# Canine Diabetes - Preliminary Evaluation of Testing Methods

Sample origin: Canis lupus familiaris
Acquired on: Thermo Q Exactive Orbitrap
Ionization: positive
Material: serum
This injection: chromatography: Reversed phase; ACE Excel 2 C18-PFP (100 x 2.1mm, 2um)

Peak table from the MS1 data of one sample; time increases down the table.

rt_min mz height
0.06 126.077 8.3e5
0.06 127.061 7.0e5
0.06 154.083 4.8e5
0.06 141.088 4.8e5
0.06 152.068 4.4e5
0.06 127.098 4.2e5
0.06 153.051 3.4e5
0.06 169.094 3.2e5
0.06 156.051 3.1e5
0.06 140.057 3.1e5
0.06 168.099 3.0e5
0.06 100.050 2.8e5
0.06 137.057 2.4e5
0.06 103.061 2.2e5
0.06 85.051 1.7e5
0.06 116.045 1.7e5
0.06 136.061 1.7e5
0.06 221.100 1.5e5
0.06 194.089 1.4e5
0.06 154.072 1.3e5
0.06 97.051 1.3e5
0.06 103.955 1.2e5
0.06 155.974 1.1e5
0.06 116.529 1.1e5
0.06 782.568 8.2e5
0.06 242.283 5.8e5
0.06 808.583 5.5e5
0.06 806.567 4.8e5
0.06 125.082 4.7e5
0.06 812.613 3.4e5
0.06 97.076 3.1e5
0.06 91.005 2.5e5
0.06 163.097 2.3e5
0.06 140.082 2.1e5
0.06 121.051 2.0e5
0.06 225.990 1.8e5
0.06 209.945 1.6e5
0.06 84.056 1.3e5
0.07 247.166 1.0e6
0.07 103.086 9.9e5
0.07 418.747 9.4e5
0.07 87.092 6.4e5
0.07 101.509 5.9e5
0.07 105.042 5.8e5
0.07 165.091 5.7e5
0.07 780.551 5.7e5
0.07 143.958 5.6e5
0.07 406.249 5.5e5
0.07 120.015 5.3e5
0.07 132.035 5.3e5
0.07 91.008 4.6e5
0.07 810.598 4.4e5
0.07 430.747 4.4e5
0.07 92.503 4.2e5
0.07 78.999 4.1e5
0.07 165.113 4.1e5
0.07 166.097 4.0e5
0.07 431.754 3.8e5
0.07 131.081 3.8e5
0.07 133.530 3.6e5
0.07 254.915 3.4e5
0.07 108.518 3.4e5
0.07 87.055 3.1e5
0.07 433.770 2.8e5
0.07 142.991 2.4e5
0.07 92.006 2.4e5
0.07 417.740 2.4e5
0.07 125.071 2.2e5
0.07 115.086 2.1e5
0.07 405.747 2.1e5
0.07 241.883 2.0e5
0.07 337.167 1.9e5
0.07 115.050 1.9e5
0.07 119.517 1.8e5
0.07 165.983 1.6e5
0.07 335.163 1.3e5
0.07 226.011 7.9e5
0.07 77.500 7.6e5
0.07 140.995 6.9e5
0.07 100.011 6.8e5
0.07 163.991 6.6e5
0.07 113.518 5.0e5
0.07 104.107 4.7e5
0.07 205.017 4.6e5
0.07 118.028 3.8e5
0.07 147.976 3.3e5
0.07 228.007 3.2e5
0.07 145.954 2.9e5
0.07 70.991 2.7e5
0.07 122.096 2.4e5
0.07 185.982 2.4e5
0.07 96.960 1.9e5
0.07 116.107 1.9e5
0.07 115.964 1.7e5
0.07 190.978 1.5e5
0.07 171.149 1.5e5
0.07 280.915 1.4e5
0.07 117.529 1.4e5
0.07 223.014 1.2e5
0.07 105.520 1.0e6
0.07 300.919 9.9e5
0.07 107.517 9.8e5
0.07 112.966 8.7e5
0.07 152.994 8.7e5
0.07 154.485 7.4e5
0.07 137.987 7.0e5
0.07 102.532 6.7e5
0.07 100.014 6.4e5
0.07 168.987 6.3e5
0.07 153.993 6.0e5
0.07 87.004 5.8e5
0.07 197.001 5.3e5
0.07 138.495 5.3e5
0.07 327.917 5.3e5
0.07 326.919 4.8e5
0.07 271.916 4.6e5
0.07 163.491 4.6e5
0.07 77.001 4.5e5
0.07 234.956 4.2e5
0.07 286.891 4.1e5
0.07 131.974 4.0e5
0.07 196.017 3.7e5
0.07 201.991 3.5e5
0.07 122.964 3.5e5
0.07 119.523 3.2e5
0.07 72.937 2.8e5
0.07 312.942 2.7e5
0.07 96.514 2.6e5
0.07 171.005 2.4e5
0.07 108.015 2.2e5
0.07 164.994 2.1e5
0.07 114.964 1.2e5
0.07 199.000 1.2e5
0.07 152.477 1.1e5
0.07 247.942 9.1e4
0.08 130.521 7.1e5
0.08 195.993 6.1e5
0.08 119.013 4.4e5
0.08 111.540 3.5e5
0.08 223.988 3.3e5
0.08 149.988 2.9e5
0.08 147.970 2.2e5
0.08 100.076 1.3e5
0.08 72.081 1.2e5
0.08 116.524 4.5e5
0.08 167.998 3.3e5
0.08 75.055 2.0e5
0.08 156.966 1.4e5
0.08 104.070 1.2e5
0.08 226.974 1.1e5
0.09 86.096 3.1e5
0.09 84.044 1.8e5
0.09 211.002 1.1e5
0.09 226.951 1.0e5
0.09 218.984 9.8e4
0.10 102.063 8.9e4
0.11 172.977 1.6e5
0.11 113.035 1.4e5
0.11 217.998 8.4e4
0.12 80.049 1.1e5
0.12 255.943 8.3e4
0.14 161.050 1.3e5
0.14 76.039 1.3e5
0.14 83.049 8.6e4
0.15 86.060 1.8e5
0.15 108.044 1.2e5
0.15 97.040 9.3e4
0.15 122.060 8.3e4
0.16 87.044 5.8e5
0.16 85.065 2.1e5
0.16 113.096 1.9e5
0.16 91.542 8.5e4
0.17 111.080 2.5e5
0.17 85.028 2.2e5
0.17 163.045 1.6e5
0.17 97.065 1.5e5
0.17 111.055 9.5e4
0.17 112.076 8.1e4
0.19 129.091 7.1e5
0.19 94.005 5.7e5
0.19 113.060 4.2e5
0.19 157.122 1.9e5
0.19 127.112 1.7e5
0.19 126.055 8.3e4
0.21 200.995 5.3e5
0.21 143.106 3.8e5
0.21 114.055 3.3e5
0.21 186.956 2.7e5
0.21 117.055 2.6e5
0.21 99.080 2.0e5
0.21 112.039 1.3e5
0.21 109.101 1.2e5
0.21 131.070 1.1e5
0.21 155.106 1.0e5
0.21 107.049 8.3e4
0.21 95.085 8.3e4
0.22 88.076 4.1e5
0.22 88.039 2.4e5
0.22 96.002 1.9e5
0.22 111.044 1.4e5
0.22 171.138 1.1e5
0.23 127.075 2.8e5
0.23 141.091 2.0e5
0.23 139.112 1.3e5
0.25 102.055 2.7e5
0.25 116.071 2.1e5
0.25 129.055 2.0e5
0.25 157.086 1.1e5
0.25 142.962 1.1e5
0.26 99.044 2.7e5
0.26 157.993 8.6e4
0.28 100.039 2.3e5
0.28 115.039 1.8e5
0.28 128.070 1.7e5
0.28 104.034 1.2e5
0.28 139.075 1.2e5
0.28 149.036 8.2e4
0.29 125.096 2.1e5
0.29 116.053 1.3e5
0.29 130.050 1.0e5
0.29 118.050 9.2e4
0.30 177.979 3.4e5
0.30 161.969 1.9e5
0.30 143.070 1.6e5
0.30 145.954 1.1e5
0.32 120.055 9.9e4
0.33 125.060 1.3e5
0.36 120.077 1.9e5
0.39 163.964 9.3e4
0.40 89.035 2.1e5
0.43 103.039 1.9e5
0.44 135.945 2.2e5
0.44 153.956 9.6e4
0.46 116.966 2.1e5
0.46 160.972 1.1e5
0.47 83.022 2.4e5
0.49 164.948 1.1e5
0.50 167.977 9.1e4
0.51 150.014 4.1e5
0.51 149.940 1.1e5
0.51 200.972 9.0e4
0.54 139.982 5.4e5
0.54 157.974 2.4e5
0.54 126.998 1.7e5
0.56 148.018 6.6e5
0.56 136.953 6.3e5
0.56 139.963 3.7e5
0.56 176.013 2.7e5
0.56 99.003 1.5e5
0.56 161.050 1.3e5
0.56 174.984 1.2e5
0.56 166.029 1.1e5
0.56 184.969 1.1e5
0.56 100.932 9.6e4
0.56 198.000 9.6e4
0.56 187.964 8.5e4
0.56 113.023 8.5e4
0.57 118.942 9.1e5
0.57 134.987 4.4e5
0.57 70.513 4.1e5
0.57 97.008 3.0e5
0.57 152.997 2.9e5
0.57 143.039 2.5e5
0.57 138.034 2.2e5
0.57 132.003 1.6e5
0.57 123.044 1.1e5
0.57 223.963 8.5e4
0.58 130.008 1.1e6
0.58 125.002 4.7e5
0.58 271.916 3.8e5
0.58 177.957 2.6e5
0.58 113.528 2.6e5
0.58 142.977 2.2e5
0.58 117.542 1.9e5
0.58 109.038 1.7e5
0.58 164.970 1.5e5
0.58 114.026 1.4e5
0.58 119.001 1.4e5
0.58 154.942 1.1e5
0.58 200.947 1.1e5
0.58 74.975 9.5e4
0.58 176.022 8.8e4
0.59 80.016 5.1e5
0.59 95.031 3.2e5
0.59 204.028 2.8e5
0.59 121.992 2.1e5
0.59 89.021 2.1e5
0.59 82.519 2.0e5
0.59 109.034 1.9e5
0.59 118.984 1.7e5
0.59 84.010 1.7e5
0.59 88.528 1.7e5
0.59 96.526 1.6e5
0.59 213.018 1.6e5
0.59 116.986 1.4e5
0.59 146.960 1.3e5
0.59 277.947 1.3e5
0.59 103.526 1.3e5
0.59 249.980 1.2e5
0.59 174.024 1.1e5
0.59 127.039 1.1e5
0.60 106.963 1.1e6
0.60 88.525 1.1e6
0.60 146.030 9.5e5
0.60 104.523 9.0e5
0.60 86.993 8.9e5
0.60 88.953 8.2e5
0.60 216.950 8.0e5
0.60 154.497 7.8e5
0.60 83.517 7.2e5
0.60 72.009 7.2e5
0.60 94.521 7.1e5
0.60 106.539 7.1e5
0.60 88.521 6.7e5
0.60 123.483 6.4e5
0.60 116.002 6.2e5
0.60 163.002 6.2e5
0.60 132.998 5.8e5
0.60 208.955 5.6e5
0.60 106.992 5.6e5
0.60 133.983 5.4e5
0.60 140.001 5.4e5
0.60 132.489 5.3e5
0.60 86.026 5.3e5
0.60 138.991 5.0e5
0.60 156.014 4.7e5
0.60 104.030 4.7e5
0.60 176.971 4.6e5
0.60 151.994 4.5e5
0.60 171.006 4.4e5
0.60 231.970 4.4e5
0.60 149.952 4.1e5
0.60 169.045 4.0e5
0.60 126.983 4.0e5
0.60 158.012 4.0e5
0.60 100.529 4.0e5
0.60 79.516 4.0e5
0.60 124.974 4.0e5
0.60 239.966 3.8e5
0.60 134.958 3.7e5
0.60 218.910 3.6e5
0.60 92.024 3.5e5
0.60 114.478 3.5e5
0.60 187.986 3.5e5
0.60 102.518 3.4e5
0.60 145.491 3.4e5
0.60 93.513 3.3e5
0.60 186.018 3.2e5
0.60 131.481 3.2e5
0.60 309.414 3.1e5
0.60 169.976 2.9e5
0.60 71.011 2.8e5
0.60 198.962 2.7e5
0.60 274.948 2.7e5
0.60 257.977 2.7e5
0.60 155.504 2.7e5
0.60 374.393 2.7e5
0.60 102.532 2.6e5
0.60 260.923 2.5e5
0.60 291.965 2.5e5
0.60 175.984 2.5e5
0.60 248.900 2.4e5
0.60 83.013 2.4e5
0.60 133.976 2.3e5
0.60 83.536 2.3e5
0.60 180.017 2.2e5
0.60 259.936 2.2e5
0.60 80.988 2.2e5
0.60 151.949 2.2e5
0.60 139.018 2.2e5
0.60 190.944 2.1e5
0.60 186.007 2.1e5
0.60 233.966 2.1e5
0.60 320.922 2.0e5
0.60 195.968 1.9e5
0.60 136.008 1.9e5
0.60 146.499 1.9e5
0.60 123.014 1.8e5
0.60 109.042 1.8e5
0.60 83.038 1.8e5
0.60 166.000 1.8e5
0.60 172.987 1.7e5
0.60 128.982 1.7e5
0.60 190.979 1.7e5
0.60 167.963 1.6e5
0.60 94.045 1.6e5
0.60 76.515 1.6e5
0.60 403.911 1.6e5
0.60 124.978 1.5e5
0.60 211.002 1.5e5
0.60 210.950 1.4e5
0.60 162.991 1.3e5
0.60 168.009 1.3e5
0.61 474.833 6.1e5
0.61 236.920 4.8e5
0.61 111.541 4.4e5
0.61 385.901 4.3e5
0.61 163.502 3.9e5
0.61 89.107 3.2e5
0.61 234.960 3.2e5
